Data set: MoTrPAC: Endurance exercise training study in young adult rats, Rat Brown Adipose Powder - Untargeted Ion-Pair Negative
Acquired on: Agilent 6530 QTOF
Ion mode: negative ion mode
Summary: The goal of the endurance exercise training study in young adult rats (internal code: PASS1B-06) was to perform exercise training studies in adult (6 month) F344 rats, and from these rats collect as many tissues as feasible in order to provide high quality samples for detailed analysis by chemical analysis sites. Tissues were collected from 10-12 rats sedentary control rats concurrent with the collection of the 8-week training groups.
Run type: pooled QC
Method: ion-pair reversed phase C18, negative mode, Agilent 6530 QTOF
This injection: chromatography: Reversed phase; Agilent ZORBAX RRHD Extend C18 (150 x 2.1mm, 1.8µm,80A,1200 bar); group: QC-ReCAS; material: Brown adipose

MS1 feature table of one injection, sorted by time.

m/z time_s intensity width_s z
804.253 914 2.4e3 5 1
889.231 914 2.3e3 5 -
777.294 914 1.9e3 4 -
713.353 915 7.4e3 5 1
563.272 915 6.5e3 5 -
469.284 915 6.4e3 5 -
668.316 915 6.0e3 6 1
753.292 915 5.2e3 6 -
684.409 915 5.0e3 5 1
838.270 915 4.9e3 4 -
772.364 915 3.9e3 5 -
648.251 915 3.3e3 6 -
923.246 915 3.1e3 4 -
862.269 915 2.5e3 4 -
461.289 915 2.5e3 11 -
733.227 915 2.5e3 4 -
1093.203 915 2.3e3 4 -
822.611 915 2.2e3 41 -
857.342 915 1.9e3 4 -
723.383 915 1.9e3 8 -
481.331 916 4.6e3 4 -
460.283 916 3.0e3 6 -
652.384 916 2.6e3 7 1
707.213 916 2.3e3 4 -
792.188 916 2.2e3 4 -
655.359 916 2.1e3 4 -
796.550 917 6.5e3 4 1
444.198 917 4.7e3 5 -
513.311 917 3.8e3 5 -
622.235 917 3.5e3 5 -
1078.668 917 3.4e3 4 -
1019.651 917 2.8e3 3 -
798.562 917 2.5e3 4 -
447.173 917 2.2e3 5 -
857.528 918 6.1e3 5 1
854.553 918 5.0e3 5 -
459.129 918 4.1e3 5 -
143.991 918 3.7e3 39 -
1032.590 918 3.1e3 5 1
530.304 918 3.1e3 4 -
441.223 918 3.1e3 6 -
528.474 918 2.9e3 14 -
724.301 918 2.7e3 7 -
814.258 918 2.5e3 10 -
456.153 918 2.2e3 4 -
821.517 918 1.9e3 9 -
942.509 918 1.9e3 4 -
534.281 918 1.9e3 6 -
566.500 918 1.8e3 7 -
540.332 919 4.5e3 6 -
505.426 919 3.9e3 4 -
437.292 919 3.6e3 4 1
753.383 919 3.5e3 7 1
1134.657 919 2.8e3 5 1
721.328 919 2.6e3 8 -
718.352 919 2.1e3 6 -
792.482 919 2.0e3 10 1
477.392 920 6.1e3 4 1
807.508 920 5.0e3 6 1
806.501 920 4.3e3 8 -
391.209 920 3.5e3 5 -
804.537 920 3.4e3 4 -
353.217 920 3.3e3 8 -
409.112 920 2.0e3 5 -
351.221 921 7.4e3 5 -
1045.665 921 6.5e3 5 1
381.247 921 3.6e3 12 1
394.181 921 3.5e3 7 -
820.516 921 3.4e3 8 -
1067.649 921 3.2e3 5 1
891.484 921 1.9e3 13 1
477.291 921 1.8e3 13 -
397.155 921 1.8e3 9 -
1067.185 922 7.9e3 10 1
572.318 922 7.5e3 6 1
599.321 922 6.1e3 5 -
1152.163 922 6.0e3 6 1
619.319 922 6.0e3 7 -
484.364 922 3.3e3 6 -
783.397 922 2.9e3 6 1
713.400 922 2.8e3 5 1
742.271 922 2.8e3 5 -
401.265 922 2.8e3 4 -
608.356 922 2.5e3 9 -
487.341 922 2.2e3 6 -
827.249 922 2.1e3 6 -
785.410 923 3.5e3 7 1
622.367 923 1.9e3 9 -
321.210 924 8.0e3 5 -
563.272 924 7.6e3 6 1
683.388 924 3.1e3 5 -
973.625 924 2.8e3 7 1
363.222 924 2.4e3 5 -
821.412 924 2.2e3 4 -
496.307 924 2.0e3 12 -
680.412 924 1.9e3 5 -
903.179 924 1.9e3 6 -
601.347 924 1.9e3 5 -
664.381 924 1.8e3 5 -
1104.684 925 6.5e3 5 1
